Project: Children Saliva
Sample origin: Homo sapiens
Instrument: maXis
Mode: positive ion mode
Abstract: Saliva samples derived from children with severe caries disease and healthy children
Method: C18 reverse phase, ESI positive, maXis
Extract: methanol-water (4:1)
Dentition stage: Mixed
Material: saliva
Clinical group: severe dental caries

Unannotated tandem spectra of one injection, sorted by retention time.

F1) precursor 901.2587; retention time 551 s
strong (>30%): 203.1300 239.0052 312.9974 580.3970 881.6036 897.7518 898.7477 899.1214
medium (5-30%): 117.0900 434.3072

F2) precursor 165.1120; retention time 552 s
strong (>30%): 124.0968 141.9887 165.1151
medium (5-30%): 125.0919

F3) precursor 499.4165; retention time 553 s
strong (>30%): 475.4037 499.4138
medium (5-30%): 119.0495 121.0154 126.1344 137.0088 187.0999 222.1446 313.2215 314.2289

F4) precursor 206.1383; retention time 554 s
strong (>30%): 206.1405
medium (5-30%): 96.0271 102.0539 136.0847 163.0953 164.1193 176.1115 177.0988 188.1332

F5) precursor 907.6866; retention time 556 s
strong (>30%): 178.9987 433.2981 434.3004 601.4857 602.4990 603.4887
medium (5-30%): 194.9939 289.1938 475.4041 745.5767

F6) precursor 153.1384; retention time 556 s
strong (>30%): 153.1389
medium (5-30%): 111.0560

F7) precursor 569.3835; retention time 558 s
strong (>30%): 123.1230 124.0935 193.1961 225.1808 329.1707 567.3723 569.3891
medium (5-30%): 121.0899 164.1525 529.8655

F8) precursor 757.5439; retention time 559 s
strong (>30%): 239.0043 240.9988 255.0006 323.0924 339.0935 423.1808 677.4977 678.5017
medium (5-30%): 238.9620 240.9408

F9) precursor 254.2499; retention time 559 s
strong (>30%): 83.0902 179.1843 199.0911 212.1124 212.2390 231.0199

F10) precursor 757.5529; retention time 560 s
strong (>30%): 239.0037 355.0701 677.4841 757.5469
medium (5-30%): 239.9984 240.9865 252.9858 425.1992 678.4943 679.4766

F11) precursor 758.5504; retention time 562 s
strong (>30%): 236.9862 239.0043 254.9983 299.0627 355.0672 356.0732 371.1000 372.0978 678.4943 758.5547

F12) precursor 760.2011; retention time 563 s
strong (>30%): 223.0638 239.0027 254.9973 299.0640 355.0709 371.0998 509.2924 677.4875 758.5472 760.2014

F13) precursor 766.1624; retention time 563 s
strong (>30%): 281.0550 766.1594
medium (5-30%): 179.0013 229.0065 267.0940 357.0760 358.0641 435.2741 446.1189 601.4974

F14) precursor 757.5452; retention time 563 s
strong (>30%): 223.0633 239.0030 240.0002 254.9976 281.0475 299.0623 355.0684 371.0981 677.4799 757.5490

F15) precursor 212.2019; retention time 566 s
strong (>30%): 81.0772 85.0648 111.0366 129.0739 132.9639 171.1213 195.1306
medium (5-30%): 169.1802 212.2016

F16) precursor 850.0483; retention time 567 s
strong (>30%): 808.0035
medium (5-30%): 155.0828 210.1820 247.9362 299.9323 319.9480 675.9879 808.9999 810.0017 850.0497

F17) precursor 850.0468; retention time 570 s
strong (>30%): 807.9959 850.0533
medium (5-30%): 248.9094 265.0935 286.9460 297.9307 519.3734 543.9632 675.9852 808.9835

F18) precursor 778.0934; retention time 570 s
strong (>30%): 167.1013 226.9857 297.0854 304.1167 449.9619 467.3283 693.9970
medium (5-30%): 164.9841 206.1326 527.3015

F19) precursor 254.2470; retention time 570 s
strong (>30%): 254.2451
medium (5-30%): 205.0001 212.2359 212.2661

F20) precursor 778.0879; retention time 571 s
strong (>30%): 693.9869 778.0821
medium (5-30%): 111.1170 112.0933 243.9415 254.9861 436.2060 521.5082 522.5020 649.3375

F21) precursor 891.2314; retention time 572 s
strong (>30%): 281.0499 299.0598 301.0490 342.0198 429.0838 432.0852
medium (5-30%): 239.1085 241.0932 355.0655 431.0837

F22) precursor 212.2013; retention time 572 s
strong (>30%): 110.0603 153.1627 212.1993

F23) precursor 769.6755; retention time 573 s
strong (>30%): 769.6739
medium (5-30%): 165.9833 178.9998 181.0030 213.0061 214.9837 228.9964 282.1163
weak (<5%): 194.9982 197.0054

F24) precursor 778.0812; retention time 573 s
strong (>30%): 561.9867 693.9895 736.0477
medium (5-30%): 173.0121 281.1057 317.9303 337.9547 429.9484 460.0389 737.0580

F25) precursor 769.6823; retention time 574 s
strong (>30%): 769.6783
medium (5-30%): 179.0014 180.9808 194.9922 197.0135 213.0083 229.0000 239.0018 437.2853 491.3143

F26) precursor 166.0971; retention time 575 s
strong (>30%): 166.0976
medium (5-30%): 125.0699

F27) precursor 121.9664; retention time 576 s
strong (>30%): 121.9676
medium (5-30%): 100.9473 103.9566

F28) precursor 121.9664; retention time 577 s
strong (>30%): 121.9668
weak (<5%): 103.9527

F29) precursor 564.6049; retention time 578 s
strong (>30%): 312.3220 564.6129
medium (5-30%): 282.2783 309.3513 310.3112 351.2408 354.3748 505.4978 561.2152

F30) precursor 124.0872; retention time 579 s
strong (>30%): 124.0862
weak (<5%): 84.0622

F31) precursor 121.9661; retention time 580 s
strong (>30%): 121.9654
medium (5-30%): 103.9556

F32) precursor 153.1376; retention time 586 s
strong (>30%): 153.1380
medium (5-30%): 110.0725

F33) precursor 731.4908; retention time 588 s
strong (>30%): 731.4899
medium (5-30%): 327.0698 384.1416 439.2036 495.2656 663.4611 686.4373 687.4427 688.4375 728.4771

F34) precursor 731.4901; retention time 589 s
strong (>30%): 663.4520 686.4360 687.4365 731.4874
medium (5-30%): 383.1410 439.2031 495.2657 551.3494 608.3895 688.4409

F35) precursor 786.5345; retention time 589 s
strong (>30%): 124.0867 663.4516
medium (5-30%): 123.0905 125.0809 383.1399 439.2064 495.2686 551.3313 607.3937 664.4560

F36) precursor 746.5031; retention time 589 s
strong (>30%): 83.0599 495.2636 496.2791 663.4503 664.4614
medium (5-30%): 383.1352 384.1451 439.2074 551.3256 607.3878

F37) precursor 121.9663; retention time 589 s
strong (>30%): 121.9656
medium (5-30%): 103.9563

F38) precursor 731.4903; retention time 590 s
strong (>30%): 687.4347 731.4908
medium (5-30%): 439.1895 495.2604 551.3168 551.3666 663.4521 664.4438 686.4280 688.4399

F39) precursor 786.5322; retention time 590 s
strong (>30%): 124.0869 663.4512
medium (5-30%): 123.0910 125.0813 439.2028 495.2656 551.3307 607.3961 608.4019 664.4598

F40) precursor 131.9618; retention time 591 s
strong (>30%): 121.9674 131.9616
medium (5-30%): 103.9518 122.1931

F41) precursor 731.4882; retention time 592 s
strong (>30%): 496.2803 687.4459 731.4883
medium (5-30%): 383.1458 440.2193 441.1997 663.4519 664.4509 686.4339 715.6984

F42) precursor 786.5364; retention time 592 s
strong (>30%): 124.0870
medium (5-30%): 123.0946 125.0840 383.1453 439.1973 495.2632 551.3310 607.3882 663.4528 664.4543

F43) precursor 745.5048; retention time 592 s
strong (>30%): 439.1961 495.2866 496.2660 607.4047 663.4424 664.4536
medium (5-30%): 84.0680 167.0685 495.2540 606.4130

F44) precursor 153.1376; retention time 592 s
strong (>30%): 153.1357
medium (5-30%): 112.9827

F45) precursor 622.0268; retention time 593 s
strong (>30%): 167.9368 288.9253 292.9239 411.9721 413.9804 455.9836 457.9687 476.0054 619.4730 620.4056

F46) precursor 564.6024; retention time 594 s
strong (>30%): 564.6069
medium (5-30%): 299.3051 310.3053 312.3206
weak (<5%): 209.1131 313.3343 522.5956 523.5997 562.4467 562.5102

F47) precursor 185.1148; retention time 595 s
strong (>30%): 185.1152
medium (5-30%): 114.9571 144.0735 144.9850 146.1343 162.9912 163.9895 166.1190

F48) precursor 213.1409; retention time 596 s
strong (>30%): 213.1410
medium (5-30%): 111.0859 129.0481 130.9653 148.9810 158.9701 170.1882 181.0889 196.1371 198.1155

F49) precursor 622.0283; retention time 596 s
strong (>30%): 622.0267
medium (5-30%): 100.0498 237.1604 268.9166 311.9432 331.9463 540.0090 575.9191 619.4373 620.4448

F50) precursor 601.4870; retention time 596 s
strong (>30%): 179.0001 601.4901
medium (5-30%): 164.9822 180.9807 197.0054 198.9924 213.0065 228.9981 236.0168 291.1091

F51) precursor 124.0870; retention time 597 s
strong (>30%): 124.0869
weak (<5%): 83.0574

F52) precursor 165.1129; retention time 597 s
strong (>30%): 124.0832 148.0861 165.1114

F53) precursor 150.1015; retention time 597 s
strong (>30%): 150.1042
medium (5-30%): 80.9476 110.0920 133.0751 134.0570 134.0745
weak (<5%): 121.9647 136.1163

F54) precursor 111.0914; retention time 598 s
strong (>30%): 99.0133 111.0917
medium (5-30%): 78.9990 83.9954 89.0013 92.0044 96.0076 97.0070 98.9595 100.0139

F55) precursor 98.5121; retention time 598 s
strong (>30%): 77.0017 87.0049 88.0040 89.0118
medium (5-30%): 78.0007 81.9331 86.0061 90.9480

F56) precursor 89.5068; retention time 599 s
strong (>30%): 87.0039
medium (5-30%): 77.9986 82.9967 88.0039
weak (<5%): 81.9376 83.9973 86.0071

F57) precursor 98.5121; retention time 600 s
strong (>30%): 87.0039
medium (5-30%): 78.0001 82.9963 86.0072 88.0046 90.0098 96.0076 97.0092
weak (<5%): 79.0014 91.0088

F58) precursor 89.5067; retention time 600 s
strong (>30%): 87.0042
medium (5-30%): 77.9985 82.9948 88.0034
weak (<5%): 77.0014 84.0008 86.0054

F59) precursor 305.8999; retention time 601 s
strong (>30%): 173.8662 215.9072 235.8671 246.8634 253.8802 263.8609 264.8758 276.8940 278.9015 282.8836
